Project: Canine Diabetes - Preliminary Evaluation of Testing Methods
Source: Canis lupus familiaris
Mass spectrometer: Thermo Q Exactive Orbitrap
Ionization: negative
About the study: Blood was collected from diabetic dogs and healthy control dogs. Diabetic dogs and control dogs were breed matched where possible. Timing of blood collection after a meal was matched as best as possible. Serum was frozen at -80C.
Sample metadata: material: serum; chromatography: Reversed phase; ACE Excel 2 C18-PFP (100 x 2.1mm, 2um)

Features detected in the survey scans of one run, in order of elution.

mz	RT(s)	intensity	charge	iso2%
640.607	41	3.9e5	-	-
576.657	41	3.8e5	-	-
508.670	41	3.5e5	-	-
820.423	41	3.5e5	-	-
458.697	41	3.4e5	-	-
594.626	41	3.3e5	-	-
658.558	41	2.9e5	-	-
604.614	41	2.8e5	-	-
538.665	41	2.6e5	-	-
530.634	41	2.3e5	-	-
684.542	41	2.2e5	-	-
546.654	41	2.2e5	-	-
694.573	41	2.0e5	-	-
652.542	41	2.0e5	-	-
603.615	41	2.0e5	-	-
298.797	41	1.9e5	-	-
830.456	41	1.8e5	-	-
800.455	41	1.8e5	-	-
468.726	41	1.7e5	-	-
400.738	41	1.7e5	-	-
614.642	41	1.6e5	-	-
635.590	41	1.5e5	-	-
751.508	41	1.5e5	-	-
540.661	41	1.5e5	-	-
602.568	41	1.4e5	-	-
691.552	41	1.4e5	-	-
548.692	41	1.3e5	-	-
661.573	41	1.2e5	-	-
704.505	41	1.2e5	-	-
872.441	41	1.1e5	-	-
474.671	41	1.1e5	-	-
669.582	41	1.1e5	-	-
734.466	41	9.4e4	-	-
638.608	41	6.0e5	-	-
354.759	41	4.8e5	-	-
588.592	41	4.5e5	-	-
518.698	41	4.4e5	-	-
596.624	41	4.2e5	-	-
584.597	41	3.9e5	-	-
412.718	41	3.9e5	-	-
350.765	41	3.7e5	-	-
626.583	41	3.4e5	1	-
360.794	41	3.3e5	-	-
528.637	41	3.2e5	-	-
584.644	41	2.7e5	-	-
476.711	41	2.5e5	-	-
822.423	41	2.4e5	-	-
466.682	41	2.2e5	-	-
662.571	41	1.9e5	-	-
576.612	41	1.8e5	-	-
690.534	41	1.8e5	-	-
667.589	41	1.8e5	-	-
641.579	41	1.8e5	-	-
832.448	41	1.6e5	-	-
614.596	41	1.4e5	-	-
544.657	41	1.4e5	-	-
740.475	41	1.4e5	-	-
671.557	41	1.3e5	-	-
524.642	41	1.3e5	-	-
637.564	41	1.2e5	-	-
428.782	41	1.2e5	-	-
836.398	41	1.2e5	-	-
672.555	41	1.1e5	-	-
274.792	41	6.2e5	-	-
224.819	41	5.7e5	-	-
586.594	41	5.3e5	-	-
470.677	41	4.9e5	-	-
468.680	41	4.6e5	-	-
478.708	41	4.4e5	-	-
288.769	41	4.2e5	-	-
410.721	41	4.1e5	-	-
480.706	41	3.5e5	-	-
420.750	41	3.1e5	-	-
526.638	41	2.4e5	-	-
422.747	41	2.2e5	-	-
213.086	41	2.2e5	-	-
604.655	41	2.1e5	-	-
408.725	41	2.1e5	-	-
600.604	41	2.0e5	-	-
612.597	41	2.0e5	-	-
590.587	41	1.8e5	-	-
342.779	41	1.8e5	-	-
606.652	41	1.8e5	-	-
613.644	41	1.7e5	-	-
670.558	41	1.7e5	-	-
613.598	41	1.6e5	-	-
666.592	41	1.6e5	-	-
604.567	41	1.5e5	-	-
656.571	41	1.5e5	-	-
644.554	41	1.3e5	-	-
526.683	41	1.2e5	-	-
554.641	41	8.3e4	-	-
236.845	42	5.4e5	-	-
304.832	42	5.3e5	-	-
234.848	42	4.9e5	-	-
362.791	42	4.5e5	-	-
302.835	42	4.4e5	-	-
536.667	42	3.0e5	-	-
364.788	42	2.4e5	-	-
818.420	42	2.4e5	-	-
598.616	42	2.3e5	-	-
306.830	42	2.0e5	-	-
546.696	42	2.0e5	-	-
199.033	42	1.9e5	-	-
238.842	42	1.8e5	-	-
246.874	42	1.8e5	-	-
585.663	42	1.6e5	-	-
430.778	42	1.5e5	-	-
370.823	42	1.4e5	-	-
586.639	42	1.4e5	-	-
490.734	42	1.4e5	-	-
838.485	42	1.3e5	-	-
105.957	42	1.3e5	-	-
592.630	42	1.3e5	-	-
486.741	42	1.2e5	-	-
582.602	42	1.2e5	-	-
741.475	42	1.1e5	-	-
593.585	42	1.1e5	-	-
432.776	42	9.3e4	-	-
607.584	42	8.5e4	-	-
146.906	42	3.2e5	-	-
472.675	42	2.5e5	-	-
244.876	42	2.4e5	-	-
488.737	42	2.3e5	-	-
418.753	42	1.9e5	-	-
654.583	42	1.6e5	-	-
372.820	42	1.6e5	-	-
482.704	42	1.1e5	-	-
231.903	42	9.1e4	-	-
148.904	42	3.7e5	-	-
120.928	42	1.4e5	-	-
207.051	42	6.0e5	-	-
161.994	42	4.4e5	-	-
85.029	42	3.0e5	-	-
74.024	42	2.7e5	-	-
163.991	42	2.0e5	-	-
226.887	42	1.3e5	-	-
582.555	42	1.3e5	-	-
578.563	42	6.2e5	-	-
498.638	42	6.2e5	-	-
576.565	42	6.1e5	-	-
812.391	42	5.0e5	-	-
810.392	42	4.9e5	-	-
556.597	42	4.9e5	-	-
518.606	42	4.5e5	-	-
458.651	42	4.4e5	-	-
574.568	42	4.4e5	-	-
334.126	42	4.4e5	-	-
566.582	42	4.2e5	-	-
798.414	42	4.1e5	-	-
520.604	42	3.9e5	-	-
808.394	42	3.7e5	-	-
516.609	42	3.5e5	-	-
648.527	42	3.4e5	-	-
580.560	42	3.4e5	-	-
790.428	42	3.1e5	-	-
680.503	42	3.0e5	-	-
674.511	42	2.7e5	-	-
736.463	42	2.6e5	-	-
814.392	42	2.5e5	-	-
190.038	42	2.5e5	-	-
738.460	42	2.4e5	-	-
800.410	42	2.4e5	-	-
568.579	42	2.3e5	-	-
591.567	42	2.0e5	-	-
404.686	42	2.0e5	-	-
456.653	42	1.9e5	-	-
398.695	42	1.9e5	-	-
696.476	42	1.9e5	-	-
464.641	42	1.8e5	-	-
522.601	42	1.8e5	-	-
692.481	42	1.8e5	-	-
636.520	42	1.7e5	-	-
599.555	42	1.4e5	-	-
572.572	42	1.3e5	-	-
126.012	42	1.2e5	-	-
678.505	43	5.8e5	-	-
344.731	43	5.6e5	-	-
342.733	43	5.5e5	-	-
448.668	43	5.5e5	-	-
676.509	43	5.0e5	-	-
460.648	43	4.8e5	-	-
402.689	43	4.7e5	-	-
400.692	43	4.7e5	-	-
390.709	43	4.0e5	-	-
622.543	43	3.5e5	-	-
616.553	43	3.3e5	-	-
462.645	43	3.1e5	-	-
508.623	43	2.5e5	-	-
346.728	43	2.5e5	-	-
269.980	43	2.3e5	-	-
134.865	43	2.0e5	-	-
271.977	43	1.7e5	-	-
140.873	43	5.2e5	-	-
228.813	43	4.8e5	-	-
413.801	43	4.5e5	-	-
100.004	43	4.2e5	-	-
554.766	43	4.2e5	-	-
126.922	43	4.1e5	-	-
492.813	43	4.0e5	-	-
612.726	43	3.8e5	-	-
332.751	43	3.6e5	-	-
473.756	43	3.6e5	-	-
417.794	43	3.5e5	-	-
196.834	43	3.4e5	-	-
340.737	43	3.0e5	-	-
670.684	43	2.9e5	-	-
286.843	43	2.8e5	-	-
475.753	43	2.6e5	-	-
284.846	43	2.4e5	-	-
556.763	43	2.3e5	-	-
328.966	43	5.5e5	-	-
380.890	43	5.5e5	-	-
176.010	43	5.3e5	-	-
415.798	43	5.3e5	-	-
301.876	43	5.0e5	-	-
359.835	43	4.9e5	-	-
552.769	43	4.8e5	-	-
148.062	43	4.4e5	-	-
170.855	43	3.3e5	-	-
326.129	43	3.2e5	-	-
148.944	43	3.1e5	-	-
498.804	43	3.0e5	-	-
326.995	43	2.9e5	-	-
249.953	43	2.8e5	-	-
384.954	43	2.8e5	-	-
234.999	43	2.7e5	-	-
446.881	43	2.6e5	-	-
444.883	43	2.6e5	-	-
274.989	43	2.6e5	-	-
231.009	43	2.5e5	-	-
250.993	43	2.5e5	-	-
194.836	43	2.4e5	-	-
204.906	43	2.4e5	-	-
125.006	43	2.2e5	-	-
382.957	43	2.2e5	-	-
233.024	43	2.2e5	-	-
440.847	43	2.2e5	-	-
334.912	43	1.1e5	-	-
114.020	43	7.8e4	-	-
332.947	43	6.1e5	-	-
264.972	43	5.8e5	-	-
146.059	43	5.0e5	-	-
211.079	43	4.8e5	-	-
292.059	43	3.6e5	-	-
231.064	43	3.6e5	-	-
289.021	43	3.0e5	-	-
350.017	43	2.9e5	-	-
291.019	43	2.6e5	-	-
197.940	43	2.4e5	-	-
334.944	43	2.2e5	-	-
340.960	43	2.1e5	-	-
245.057	43	1.6e5	-	-
206.902	43	1.2e5	-	-
229.012	43	6.0e5	-	-
338.963	43	2.8e5	-	-
170.994	43	1.3e5	-	-
128.035	44	5.3e5	-	-
283.058	44	5.2e5	-	-
157.014	44	4.6e5	-	-
283.001	44	4.1e5	-	-
99.008	44	3.4e5	-	-
194.039	44	3.3e5	-	-
254.044	44	2.0e5	-	-
184.947	44	1.1e5	-	-
189.004	44	6.2e5	-	-
147.030	44	6.1e5	-	-
275.053	44	4.8e5	-	-
183.007	44	4.5e5	-	-
219.015	44	4.4e5	-	-
127.004	44	3.6e5	-	-
205.035	44	3.5e5	-	-
219.045	44	3.4e5	-	-
81.978	44	2.9e5	-	-
141.019	44	2.8e5	-	-
79.957	44	2.7e5	-	-
146.994	44	2.7e5	-	-
196.014	44	2.3e5	-	-
160.038	44	2.1e5	-	-
243.025	44	5.5e5	-	-
365.090	44	5.1e5	-	-
239.041	44	4.1e5	-	-
182.950	44	3.1e5	-	-
130.999	44	2.9e5	-	-
149.009	44	2.2e5	-	-
185.004	44	1.2e5	-	-
205.000	44	1.2e5	-	-
115.040	44	1.0e5	-	-
217.112	44	6.1e5	-	-
132.030	44	5.8e5	-	-
205.052	44	5.3e5	-	-
245.043	44	4.6e5	-	-
207.015	44	4.0e5	-	-
261.037	44	2.7e5	-	-
157.009	44	2.2e5	-	-
71.013	44	4.0e5	-	-
237.025	44	2.6e5	-	-
410.099	44	2.4e5	-	-
427.127	44	9.8e4	-	-
125.991	44	7.8e4	-	-
140.002	44	7.7e4	-	-
240.033	44	4.3e5	-	-
167.997	44	3.0e5	-	-
305.055	44	2.8e5	-	-
220.036	44	2.8e5	-	-
226.986	44	1.9e5	-	-
204.057	44	9.6e4	-	-
383.100	45	5.8e5	-	-
555.155	45	5.6e5	-	-
267.036	45	4.5e5	-	-
547.169	45	3.9e5	-	-
100.016	45	3.0e5	-	-
409.080	45	2.7e5	-	-
256.966	45	2.3e5	-	-
140.986	45	2.3e5	-	-
130.051	45	9.6e4	-	-
154.027	45	7.1e4	-	-
381.085	45	3.7e5	-	-
554.159	45	3.3e5	-	-
251.041	45	3.2e5	-	-
162.041	45	2.3e5	-	-
306.100	45	2.0e5	-	-
403.081	45	1.9e5	-	-
168.981	45	8.9e4	-	-
195.992	45	6.0e5	-	-
352.094	45	4.2e5	-	-
379.068	45	3.0e5	-	-
449.030	45	2.9e5	-	-
447.031	45	2.9e5	-	-
84.951	45	2.4e5	-	-
130.023	45	1.5e5	-	-
249.042	45	3.6e5	-	-
457.101	45	3.5e5	-	-
262.985	45	1.9e5	-	-
339.110	45	1.8e5	-	-
465.088	45	1.7e5	-	-
309.099	45	1.7e5	-	-
178.815	45	1.7e5	-	-
172.006	45	1.4e5	-	-
152.996	45	5.8e5	-	-
156.895	45	4.5e5	-	-
256.059	45	3.5e5	-	-
157.027	45	2.7e5	-	-
250.093	45	2.3e5	-	-
225.986	45	1.8e5	-	-
350.077	45	1.7e5	-	-
511.128	45	1.6e5	-	-
258.084	45	1.6e5	-	-
274.025	45	1.6e5	-	-
321.044	45	1.4e5	-	-
337.094	45	1.4e5	-	-
222.765	45	1.2e5	-	-
177.002	46	6.1e5	-	-
204.980	46	5.6e5	-	-
138.971	46	4.1e5	-	-
176.005	46	2.3e5	-	-
288.053	46	2.2e5	-	-
144.870	46	2.0e5	-	-
176.817	46	1.4e5	-	-
205.083	46	1.4e5	-	-
94.980	46	1.3e5	-	-
175.009	46	1.2e5	-	-
224.762	46	1.2e5	-	-
335.023	46	9.6e4	-	-
265.074	46	2.7e5	-	-
252.066	46	2.4e5	-	-
262.073	46	2.2e5	-	-
175.047	46	1.8e5	-	-
203.983	46	1.8e5	-	-
187.120	46	1.4e5	-	-
350.030	46	1.2e5	-	-
83.975	46	1.1e5	-	-
152.986	46	8.8e4	-	-
344.102	46	6.0e5	-	-
188.025	46	5.0e5	-	-
307.047	46	3.2e5	1	-
263.020	46	2.5e5	-	-
206.002	46	2.4e5	-	-
114.984	46	2.4e5	-	-
171.041	46	2.3e5	-	-
247.026	46	2.1e5	-	-
146.867	46	1.9e5	-	-
339.073	46	1.7e5	-	-
300.009	46	1.6e5	-	-
297.073	46	1.6e5	-	-
302.006	46	1.5e5	-	-
258.056	46	1.3e5	-	-
283.968	46	8.7e4	-	-
235.062	46	4.1e5	-	-
244.027	46	1.8e5	-	-
157.062	46	1.8e5	-	-
321.063	46	1.7e5	-	-
280.031	46	1.4e5	-	-
234.066	46	1.4e5	-	-
162.009	46	1.4e5	-	-
279.955	46	1.2e5	-	-
349.961	46	1.2e5	-	-
88.965	46	1.0e5	-	-
158.892	46	8.5e4	-	-
262.024	46	7.4e4	-	-
